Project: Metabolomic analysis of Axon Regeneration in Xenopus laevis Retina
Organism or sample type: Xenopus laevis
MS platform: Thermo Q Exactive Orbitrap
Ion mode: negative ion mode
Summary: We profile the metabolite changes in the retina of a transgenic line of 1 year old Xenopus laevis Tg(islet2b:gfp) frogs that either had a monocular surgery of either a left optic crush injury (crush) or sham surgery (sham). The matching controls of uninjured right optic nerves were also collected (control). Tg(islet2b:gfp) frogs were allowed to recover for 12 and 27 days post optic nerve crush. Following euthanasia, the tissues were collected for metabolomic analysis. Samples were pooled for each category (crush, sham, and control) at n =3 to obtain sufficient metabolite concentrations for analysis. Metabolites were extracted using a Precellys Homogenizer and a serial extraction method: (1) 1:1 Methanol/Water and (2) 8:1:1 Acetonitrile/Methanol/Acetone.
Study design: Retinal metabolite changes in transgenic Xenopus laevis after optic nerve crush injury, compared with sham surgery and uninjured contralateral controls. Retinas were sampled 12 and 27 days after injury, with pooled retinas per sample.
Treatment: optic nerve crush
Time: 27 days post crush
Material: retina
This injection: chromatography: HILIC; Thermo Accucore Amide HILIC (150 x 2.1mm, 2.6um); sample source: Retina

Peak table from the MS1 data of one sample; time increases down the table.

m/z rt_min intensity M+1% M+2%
159.8442 2.24 6.5e3 - -
277.1306 2.24 6.3e3 - -
287.0779 2.24 5.9e3 - -
207.9182 2.24 5.9e3 - -
146.9649 2.24 5.8e3 - -
104.9526 2.24 5.6e3 - -
252.1086 2.24 5.6e3 - -
238.8580 2.24 5.4e3 - -
225.8970 2.24 5.4e3 - -
259.0499 2.24 5.3e3 - -
188.8607 2.24 5.2e3 - -
265.8509 2.24 5.1e3 - -
181.8992 2.24 4.9e3 - -
100.9026 2.24 4.9e3 - -
238.9315 2.24 4.9e3 - -
336.8589 2.24 4.7e3 - -
197.8892 2.24 4.7e3 - -
423.2072 2.24 4.3e3 - -
232.7639 2.24 4.3e3 - -
156.9956 2.24 4.2e3 - -
326.8300 2.24 4.2e3 - -
148.9053 2.24 4.2e3 - -
110.9326 2.24 3.8e3 - -
126.9038 2.24 3.6e3 - -
94.9238 2.24 3.5e3 - -
217.8651 2.24 3.5e3 - -
395.1757 2.24 3.5e3 - -
172.0939 2.24 3.4e3 - -
288.0875 2.24 3.4e3 - -
123.9102 2.24 3.2e3 - -
228.7984 2.24 3.2e3 - -
183.8476 2.24 3.0e3 - -
212.8814 2.24 2.9e3 - -
337.0812 2.24 2.8e3 - -
179.8402 2.24 2.8e3 - -
325.8332 2.24 2.8e3 - -
306.9192 2.24 2.7e3 - -
156.8726 2.24 2.6e3 - -
279.0559 2.24 2.5e3 - -
87.7151 2.24 2.4e3 - -
107.9926 2.26 3.0e4 - -
173.8282 2.26 4.1e3 - -
195.8055 2.26 4.1e3 - -
145.9407 2.26 3.7e3 - -
118.9296 2.26 3.7e3 - -
452.9230 2.26 3.5e3 - -
437.6873 2.26 3.0e3 - -
226.9781 2.26 2.8e3 - -
789.4029 2.28 2.9e3 - -
210.0709 2.30 2.5e3 - -
178.9765 2.31 2.3e4 - -
194.9880 2.31 2.2e4 - -
105.9592 2.31 1.3e4 - -
189.8919 2.31 3.1e3 - -
162.8653 2.33 3.5e3 - -
190.8423 2.33 3.4e3 - -
82.9528 2.37 4.5e4 - -
68.9944 2.37 2.5e4 - -
180.8989 2.37 1.9e4 - -
156.0557 2.37 6.2e3 - -
178.9765 2.38 1.7e4 - -
165.0005 2.40 3.3e4 - -
194.9880 2.44 2.5e4 5 -
144.9908 2.44 2.4e4 - -
181.8601 2.44 6.8e3 - -
130.9914 2.44 3.1e3 - -
164.8355 2.45 4.2e4 - -
189.9309 2.47 1.5e4 - -
172.0837 2.47 8.9e3 - -
257.0528 2.51 1.7e4 - -
198.8078 2.51 1.5e4 - -
158.8699 2.51 1.3e4 - -
212.8342 2.51 6.7e3 - -
210.9001 2.51 3.0e3 - -
512.2952 2.51 2.6e3 - -
118.9913 2.51 2.4e3 - -
139.0009 2.52 4.8e4 - -
142.8956 2.52 4.0e4 - -
180.8989 2.52 3.4e4 - -
107.9926 2.52 2.8e4 - -
68.9944 2.52 2.5e4 - -
135.9699 2.52 2.1e4 - -
137.0081 2.52 2.0e4 - -
164.0039 2.52 1.8e4 - -
314.7290 2.52 1.6e4 - -
224.8033 2.52 1.2e4 - -
102.9556 2.52 1.0e4 - -
156.0557 2.52 7.2e3 - -
165.9021 2.52 6.3e3 - -
316.7266 2.52 5.9e3 - -
230.7660 2.52 5.0e3 - -
237.7952 2.52 3.6e3 - -
325.8332 2.52 3.1e3 - -
197.9626 2.52 2.4e3 - -
82.9706 2.54 4.6e4 - -
172.0832 2.54 1.5e4 - -
121.9120 2.54 6.8e3 - -
405.2047 2.54 2.9e3 - -
134.8599 2.54 2.9e3 - -
173.0936 2.56 3.6e3 - -
198.8078 2.58 2.6e4 - -
197.8010 2.58 5.7e3 - -
308.9980 2.58 4.3e3 - -
202.8692 2.58 3.0e3 - -
141.8930 2.58 2.6e3 - -
316.9480 2.59 1.5e4 - -
246.1247 2.59 9.5e3 - -
321.1028 2.59 6.9e3 - -
368.0840 2.59 6.3e3 - -
432.0965 2.59 5.1e3 - -
202.8020 2.59 4.1e3 - -
224.0771 2.59 3.8e3 - -
240.8552 2.59 3.2e3 - -
384.1606 2.59 2.9e3 - -
131.0351 2.59 2.9e3 - -
173.0843 2.61 3.9e4 10 -
68.9944 2.61 3.0e4 - -
137.0081 2.61 2.6e4 - -
172.0911 2.61 2.3e4 - -
298.9431 2.61 2.2e4 - -
218.8168 2.61 2.0e4 - -
132.8694 2.61 1.9e4 - -
105.9592 2.61 1.8e4 - -
156.0558 2.61 1.6e4 - -
134.8674 2.61 1.5e4 - -
222.0800 2.61 1.4e4 - -
382.1636 2.61 1.4e4 - -
98.9056 2.61 1.3e4 - -
172.0921 2.61 1.1e4 - -
197.8122 2.61 1.0e4 - -
117.0182 2.61 6.8e3 - -
263.1151 2.61 6.8e3 - -
264.9346 2.61 6.7e3 - -
225.8970 2.61 6.5e3 - -
209.0613 2.61 6.0e3 - -
339.2000 2.61 5.9e3 - -
346.1868 2.61 5.8e3 - -
433.2358 2.61 5.0e3 - -
498.2801 2.61 4.3e3 - -
423.2073 2.61 4.2e3 - -
210.0709 2.61 4.1e3 - -
452.9234 2.61 4.0e3 - -
337.0813 2.61 4.0e3 - -
163.9848 2.61 4.0e3 - -
183.8476 2.61 3.9e3 - -
126.9039 2.61 3.9e3 - -
595.3256 2.61 3.9e3 - -
224.9825 2.61 3.7e3 - -
306.9194 2.61 3.6e3 - -
208.0690 2.61 3.3e3 - -
181.8368 2.61 3.3e3 - -
143.8641 2.61 3.2e3 - -
335.8621 2.61 3.1e3 - -
172.0947 2.61 3.0e3 - -
254.0121 2.61 2.9e3 - -
161.8749 2.61 2.8e3 - -
252.0142 2.61 2.7e3 - -
305.7755 2.61 2.6e3 - -
245.9472 2.61 2.5e3 - -
144.9908 2.63 3.2e4 - -
439.6843 2.65 1.8e4 - -
443.6785 2.65 1.0e4 - -
145.9408 2.65 6.1e3 - -
171.8702 2.65 6.0e3 - -
180.8128 2.65 6.0e3 - -
238.0929 2.65 5.0e3 - -
157.9667 2.65 4.4e3 - -
471.7098 2.65 4.2e3 - -
223.0020 2.65 4.0e3 - -
228.7985 2.65 3.9e3 - -
195.8158 2.65 3.8e3 - -
234.7614 2.65 3.8e3 - -
140.9118 2.65 3.8e3 - -
335.9985 2.65 3.7e3 - -
419.2204 2.65 3.6e3 - -
194.9237 2.65 3.3e3 - -
168.8747 2.65 3.2e3 - -
409.1914 2.65 3.0e3 - -
256.8221 2.65 2.8e3 - -
391.1891 2.66 5.1e4 30 -
386.0748 2.66 4.7e4 15 -
125.8991 2.66 4.7e4 - -
170.8701 2.66 4.6e4 - -
180.8990 2.66 4.5e4 - -
178.8797 2.66 4.3e4 - -
139.0009 2.66 4.2e4 - -
128.9585 2.66 3.9e4 - -
148.0064 2.66 3.8e4 - -
255.8221 2.66 3.5e4 - -
257.8193 2.66 3.3e4 - -
158.8458 2.66 3.2e4 - -
196.8108 2.66 3.2e4 - -
173.0843 2.66 3.1e4 - -
125.8980 2.66 3.1e4 - -
248.9604 2.66 3.0e4 - -
186.0013 2.66 2.9e4 - -
135.9700 2.66 2.9e4 - -
146.9377 2.66 2.7e4 - -
194.9880 2.66 2.5e4 - -
172.8671 2.66 2.4e4 - -
